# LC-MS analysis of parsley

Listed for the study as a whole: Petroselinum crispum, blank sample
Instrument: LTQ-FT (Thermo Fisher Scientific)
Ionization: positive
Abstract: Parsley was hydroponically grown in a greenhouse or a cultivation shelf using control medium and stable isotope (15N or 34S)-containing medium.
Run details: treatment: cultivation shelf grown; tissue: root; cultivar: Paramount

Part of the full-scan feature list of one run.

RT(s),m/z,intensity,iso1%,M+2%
5695,552.8982,3.7e4,-,-
5697,527.3520,4.6e4,37,-
5699,467.3307,3.8e4,43,-
5701,614.3250,4.4e4,-,-
5701,628.3995,4.2e4,43,-
5701,691.1086,3.2e4,-,-
5711,447.2295,3.1e4,29,-
5713,391.2630,9.3e4,22,-
5713,431.2555,4.8e4,34,-
5716,454.2953,4.0e4,36,-
5718,614.3128,4.0e4,-,-
5718,552.8814,3.8e4,-,-
5722,453.2634,3.0e4,27,-
5728,614.2825,3.5e4,-,-
5728,552.8570,3.2e4,-,-
5728,691.0645,2.9e4,-,-
5734,561.3974,4.3e4,34,-
5734,614.3014,4.1e4,-,-
5734,507.1650,3.7e4,26,-
5734,285.1847,3.2e4,-,-
5736,614.3292,4.0e4,-,-
5740,691.1015,4.0e4,-,-
5742,327.2713,7.9e4,-,-
5742,285.1848,5.2e4,20,-
5744,614.3183,4.7e4,-,-
5746,614.2843,3.9e4,-,-
5746,552.8633,3.4e4,-,-
5746,691.0682,3.3e4,-,-
5750,691.1047,4.2e4,-,-
5750,614.3048,3.7e4,-,-
5758,614.3377,2.9e4,-,-
5763,552.8898,2.9e4,-,-
5767,614.3083,4.2e4,-,-
5782,614.3119,4.5e4,-,-
5782,552.8823,3.8e4,-,-
5786,691.0982,3.7e4,-,-
5792,326.2114,6.2e4,21,-
5796,614.3213,4.4e4,-,-
5802,691.1090,3.9e4,-,-
5814,378.2427,6.3e4,31,-
